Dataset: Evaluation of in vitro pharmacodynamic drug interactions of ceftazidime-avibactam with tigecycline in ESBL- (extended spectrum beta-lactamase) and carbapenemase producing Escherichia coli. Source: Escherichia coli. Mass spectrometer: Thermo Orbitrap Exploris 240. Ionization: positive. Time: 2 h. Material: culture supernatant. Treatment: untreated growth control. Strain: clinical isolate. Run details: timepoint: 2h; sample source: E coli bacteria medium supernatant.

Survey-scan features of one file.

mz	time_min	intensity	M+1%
183.113	9.53	1.4e6	11
222.076	9.53	9.3e5	15
269.111	9.53	7.1e5	-
375.169	9.53	6.7e5	-
261.090	9.55	5.8e6	11
86.096	9.57	6.0e6	-
150.058	9.57	4.4e6	-
475.239	9.57	2.0e6	20
554.303	9.57	1.2e6	-
642.309	9.57	1.0e6	32
262.140	9.57	5.2e5	-
449.214	9.58	3.2e6	22
558.288	9.58	2.9e6	29
373.256	9.58	2.4e6	17
487.203	9.58	1.1e6	18
495.256	9.58	9.4e5	28
459.245	9.58	7.9e5	-
315.177	9.58	7.8e5	-
315.068	9.58	7.3e5	-
276.155	9.58	6.3e5	-
104.053	9.58	5.6e5	-
244.129	9.60	5.6e6	13
465.201	9.60	4.3e6	21
189.123	9.60	2.3e6	9
180.087	9.60	2.0e6	7
302.182	9.60	1.9e6	13
362.192	9.60	1.6e6	16
118.086	9.61	6.7e6	-
72.081	9.61	4.4e6	-
133.032	9.61	1.1e6	-
303.130	9.61	9.4e5	-
232.174	9.61	6.1e5	-
736.361	9.64	3.0e6	34
506.297	9.64	1.2e6	-
265.085	9.64	1.1e6	17
387.187	9.64	7.2e5	-
721.314	9.64	6.8e5	33
253.093	9.64	5.4e5	-
511.262	9.64	5.3e5	-
244.165	9.66	1.8e6	15
350.138	9.66	7.3e5	-
354.079	9.66	5.8e5	-
86.096	9.67	6.3e6	-
72.081	9.67	4.1e6	-
301.083	9.67	1.4e6	11
380.148	9.67	6.8e5	21
148.060	9.67	5.9e5	-
239.103	9.69	2.6e6	13
488.235	9.69	1.2e6	28
416.214	9.69	1.1e6	20
543.277	9.69	9.2e5	-
656.324	9.69	8.9e5	-
536.238	9.69	5.9e5	-
758.343	9.69	5.5e5	-
355.197	9.70	2.2e6	21
76.039	9.70	1.3e6	-
227.139	9.70	6.4e5	-
416.287	9.72	5.9e5	-
272.172	9.72	5.8e5	-
704.393	9.72	5.3e5	34
318.166	9.73	3.0e6	15
575.303	9.73	1.1e6	21
501.314	9.73	9.5e5	24
289.150	9.73	7.4e5	-
526.261	9.73	6.0e5	-
122.084	9.73	5.8e5	-
683.335	9.73	5.4e5	32
203.114	9.75	2.0e6	-
259.142	9.75	1.2e6	15
241.118	9.75	1.1e6	15
150.058	9.77	4.6e6	-
267.109	9.77	1.5e6	11
328.198	9.78	2.4e6	15
206.102	9.78	1.2e6	-
430.193	9.78	9.5e5	-
269.150	9.78	9.4e5	-
387.255	9.78	8.9e5	-
301.150	9.78	7.3e5	-
560.304	9.78	7.0e5	22
576.287	9.78	6.3e5	-
342.166	9.78	6.0e5	32
155.093	9.78	5.9e5	-
511.251	9.80	3.7e6	26
357.188	9.80	2.5e6	19
553.801	9.80	2.2e6	21
331.172	9.80	1.8e6	12
427.182	9.80	9.1e5	19
228.417	9.80	5.8e5	-
288.203	9.81	3.9e6	15
303.166	9.81	1.8e6	15
536.319	9.81	1.6e6	21
626.313	9.81	1.3e6	-
243.145	9.81	1.1e6	-
311.135	9.81	9.1e5	-
192.087	9.81	7.3e5	-
193.630	9.81	6.7e5	-
630.308	9.81	6.6e5	32
193.633	9.83	5.0e6	-
246.145	9.83	2.8e6	11
203.103	9.83	2.2e6	12
304.150	9.83	1.7e6	14
269.151	9.83	1.0e6	-
386.253	9.83	8.9e5	-
404.193	9.83	6.0e5	-
118.086	9.84	6.1e6	-
274.140	9.84	1.1e6	-
194.135	9.84	5.5e5	-
298.187	9.86	2.3e6	-
598.319	9.86	1.0e6	30
275.124	9.86	9.0e5	-
617.361	9.86	8.4e5	37
465.201	9.87	2.8e6	24
616.293	9.87	1.8e6	32
129.066	9.87	6.2e5	-
459.245	9.87	5.6e5	-
86.096	9.89	6.3e6	-
265.085	9.89	3.9e6	9
410.192	9.89	8.1e5	20
473.188	9.89	7.1e5	32
274.176	9.90	1.2e6	15
376.171	9.92	3.0e6	17
370.158	9.92	1.2e6	14
233.113	9.93	3.9e6	11
287.148	9.93	1.4e6	9
175.108	9.93	9.3e5	-
274.187	9.93	6.5e5	16
287.135	9.93	6.2e5	-
74.060	9.93	5.9e5	-
308.133	9.93	5.4e5	-
390.187	9.95	3.2e6	17
483.256	9.95	1.9e6	24
269.168	9.95	1.4e6	-
437.250	9.95	1.2e6	20
488.307	9.95	7.9e5	-
468.209	9.96	1.7e6	22
186.124	9.98	4.2e6	20
408.176	9.98	2.0e6	22
161.092	9.98	1.9e6	8
423.260	10.00	5.9e6	22
269.151	10.00	1.4e6	-
247.120	10.01	1.1e6	-
533.233	10.01	6.1e5	28
284.171	10.03	1.6e6	15
260.197	10.03	1.0e6	27
594.298	10.03	7.0e5	28
186.625	10.03	5.3e5	-
432.209	10.03	5.3e5	-
269.111	10.04	3.8e6	9
170.092	10.04	1.7e6	-
258.156	10.04	9.0e5	14
285.084	10.04	5.9e5	-
493.250	10.06	5.7e6	21
70.065	10.06	5.2e6	-
72.081	10.06	5.2e6	6
90.055	10.06	4.3e6	-
446.297	10.06	3.1e6	28
148.060	10.06	3.0e6	5
248.126	10.06	1.5e6	-
72.079	10.06	1.3e6	-
229.118	10.06	1.1e6	15
515.232	10.06	6.3e5	-
580.282	10.07	1.0e6	32
130.050	10.07	7.1e5	-
334.161	10.09	3.9e6	16
308.124	10.09	5.4e5	-
269.113	10.10	3.0e6	12
475.240	10.10	2.6e6	22
190.118	10.10	2.3e6	13
244.166	10.10	7.7e5	-
356.143	10.10	5.8e5	-
291.097	10.12	1.4e6	19
256.142	10.12	6.0e5	-
414.209	10.14	1.0e6	17
624.298	10.14	5.9e5	-
357.233	10.14	5.6e5	-
90.055	10.15	4.3e6	-
179.128	10.15	2.3e6	20
388.135	10.15	9.6e5	20
458.297	10.15	7.5e5	27
398.169	10.15	6.6e5	-
304.150	10.15	6.3e5	-
751.372	10.17	1.4e6	-
358.247	10.17	8.5e5	-
379.231	10.17	5.2e5	23
104.071	10.18	3.6e6	-
191.103	10.20	2.4e6	10
106.050	10.20	1.6e6	-
110.057	10.20	7.4e5	-
410.155	10.20	6.9e5	17
568.272	10.21	4.0e6	30
269.170	10.21	2.2e6	-
345.249	10.21	2.1e6	17
457.240	10.21	1.6e6	21
587.260	10.21	1.4e6	37
561.798	10.21	1.2e6	50
526.343	10.21	8.7e5	-
118.086	10.23	5.6e6	-
270.181	10.23	3.6e6	15
354.213	10.23	6.4e5	-
346.055	10.24	9.2e5	-
590.254	10.24	5.3e5	-
291.143	10.26	2.4e6	-
112.087	10.26	6.3e5	-
272.135	10.27	3.7e6	15
390.187	10.27	2.7e6	20
412.184	10.27	9.0e5	23
331.161	10.27	7.9e5	22
608.267	10.27	7.1e5	30
484.203	10.27	6.6e5	-
414.271	10.27	5.7e5	-
307.116	10.27	5.6e5	-
251.150	10.29	3.0e6	14
110.071	10.29	6.3e5	-
67.291	10.29	6.2e5	-
669.319	10.29	5.4e5	-
270.158	10.31	3.2e6	14
156.077	10.31	2.8e6	8
245.104	10.31	1.6e6	-
245.101	10.31	5.8e5	-
329.182	10.31	5.8e5	25
269.168	10.32	1.8e6	-
555.229	10.32	1.4e6	31
516.314	10.32	1.4e6	28
568.260	10.32	6.4e5	-
513.267	10.32	5.6e5	-
148.060	10.32	5.4e5	-
502.250	10.34	3.2e6	31
246.110	10.34	2.0e6	-
70.064	10.34	1.8e6	-
515.282	10.34	1.6e6	20
489.219	10.35	2.7e6	22
578.266	10.35	2.3e6	22
267.095	10.35	1.6e6	13
591.298	10.35	1.2e6	25
343.172	10.35	6.8e5	-
61.279	10.35	6.3e5	-
228.417	10.35	5.8e5	-
755.356	10.37	1.1e6	42
269.172	10.37	1.0e6	-
536.307	10.37	9.3e5	40
460.313	10.38	6.9e6	27
356.143	10.38	7.7e5	-
428.211	10.40	5.6e5	41
256.165	10.41	3.0e6	12
525.339	10.41	2.4e6	-
120.081	10.41	1.6e6	-
475.240	10.41	1.5e6	27
318.166	10.41	1.2e6	14
604.282	10.41	9.1e5	33
199.082	10.41	6.0e5	-
323.184	10.43	1.8e6	-
409.256	10.43	7.5e5	32
361.172	10.43	7.0e5	-
365.218	10.43	6.1e5	19
474.219	10.43	5.7e5	-
118.086	10.44	5.8e6	-
227.655	10.44	1.7e6	-
428.287	10.44	1.2e6	25
244.129	10.46	4.0e6	10
72.081	10.46	3.8e6	-
586.283	10.46	3.3e6	27
322.174	10.46	7.7e5	-
411.235	10.46	7.2e5	44
608.264	10.46	5.9e5	29
258.156	10.48	1.1e6	9
372.188	10.48	1.1e6	26
460.233	10.48	9.5e5	26
485.235	10.48	8.1e5	-
168.077	10.49	4.5e6	8
150.058	10.49	3.9e6	-
229.129	10.49	2.0e6	9
506.224	10.49	5.9e5	-
432.240	10.49	5.5e5	41
430.193	10.49	5.5e5	-
90.055	10.51	4.4e6	-
384.188	10.51	3.2e6	18
227.103	10.52	2.7e6	12
467.261	10.52	1.4e6	31
230.150	10.52	1.0e6	11
244.165	10.52	9.8e5	-
147.076	10.54	3.2e6	7
311.124	10.54	2.3e6	-
293.113	10.54	1.5e6	13
230.113	10.54	7.0e5	-
72.081	10.55	3.6e6	-
275.135	10.55	1.6e6	11
520.276	10.55	1.2e6	24
458.297	10.55	8.8e5	19
346.161	10.55	7.2e5	-
237.090	10.57	1.6e6	10
343.234	10.57	1.3e6	19
147.076	10.58	3.2e6	7
581.814	10.58	1.3e6	52
556.272	10.58	9.4e5	28
511.323	10.58	9.3e5	28
359.265	10.58	8.8e5	18
515.246	10.58	5.8e5	28
150.058	10.60	4.0e6	-
186.625	10.60	1.0e6	-
562.271	10.60	9.8e5	25
414.198	10.61	1.0e6	23
72.081	10.65	3.6e6	-
345.224	10.65	1.6e6	-
120.081	10.66	1.7e6	-
104.070	10.68	3.5e6	-
323.184	10.69	1.6e6	-
288.189	10.69	7.6e5	-
288.135	10.69	6.3e5	-
495.267	10.69	5.7e5	-
288.213	10.71	2.1e6	-
176.103	10.72	4.9e6	10
159.076	10.72	3.3e6	12
575.398	10.72	1.5e6	29
70.064	10.72	1.5e6	-
310.184	10.72	9.1e5	-
322.177	10.72	9.1e5	-
609.382	10.72	8.9e5	28
612.298	10.72	7.6e5	-
289.200	10.74	4.8e6	-
272.135	10.74	1.0e6	-
362.156	10.74	7.3e5	-
72.051	10.74	6.3e5	-
90.055	10.75	3.7e6	-
203.150	10.75	2.3e6	12
189.087	10.75	1.4e6	-
115.086	10.75	6.7e5	-
150.058	10.77	3.7e6	-
288.211	10.77	1.9e6	-
198.085	10.77	6.8e5	-
376.171	10.78	8.2e5	25
282.179	10.78	6.7e5	-
86.096	10.80	5.7e6	-
603.334	10.80	3.1e6	28
519.386	10.80	1.1e6	40
372.237	10.80	9.1e5	-
274.187	10.82	4.1e6	13
467.261	10.82	1.0e6	17
658.435	10.82	5.3e5	-
288.207	10.83	4.6e6	-
428.261	10.83	1.7e6	26
260.187	10.83	1.0e6	-
290.210	10.85	1.3e6	-
330.177	10.86	1.8e6	13
403.230	10.86	1.5e6	17
359.240	10.86	8.0e5	-
744.351	10.86	7.9e5	38
374.252	10.86	6.4e5	-
457.240	10.88	5.0e6	20
346.183	10.88	1.6e6	-
414.198	10.88	1.2e6	23
175.119	10.88	6.3e5	-
562.271	10.88	5.4e5	-
131.053	10.89	3.5e6	-
290.134	10.89	5.6e5	-
267.101	10.91	4.4e6	11
343.172	10.91	2.4e6	15
354.115	10.91	5.7e5	-
398.203	10.91	5.5e5	-
556.319	10.92	1.6e6	25
297.108	10.92	9.8e5	17
375.224	10.94	2.1e6	23
131.034	10.94	1.8e6	-
153.077	10.94	1.7e6	-
85.028	10.94	9.4e5	-
218.125	10.95	3.5e6	12
476.282	10.95	1.4e6	25
495.078	10.95	6.7e5	-
228.417	10.97	7.5e5	-
451.266	10.97	6.3e5	-
277.155	10.97	5.7e5	-
149.057	10.98	1.9e6	-
361.701	10.98	1.1e6	32
502.298	10.98	9.2e5	-
148.036	10.98	9.1e5	-
295.178	10.98	9.0e5	-
243.170	11.00	5.1e6	12
129.102	11.00	2.2e6	-
84.079	11.00	1.6e6	-
299.100	11.00	1.4e6	-
244.129	11.00	1.4e6	-
84.081	11.00	1.2e6	-
65.050	11.00	8.8e5	-
84.080	11.00	7.8e5	-
553.370	11.00	7.6e5	-
261.194	11.01	3.7e6	-
519.386	11.01	2.2e6	25
428.261	11.01	1.7e6	19
148.065	11.01	1.6e6	-
282.179	11.01	1.0e6	-
74.060	11.01	6.9e5	-
177.087	11.03	1.5e6	-
748.372	11.03	7.2e5	37
217.155	11.03	6.9e5	-
260.253	11.03	5.5e5	-
528.314	11.05	6.0e6	24
376.171	11.05	1.7e6	-
456.209	11.05	1.4e6	-
246.181	11.05	8.8e5	-
192.087	11.05	5.5e5	-
788.414	11.05	5.3e5	-
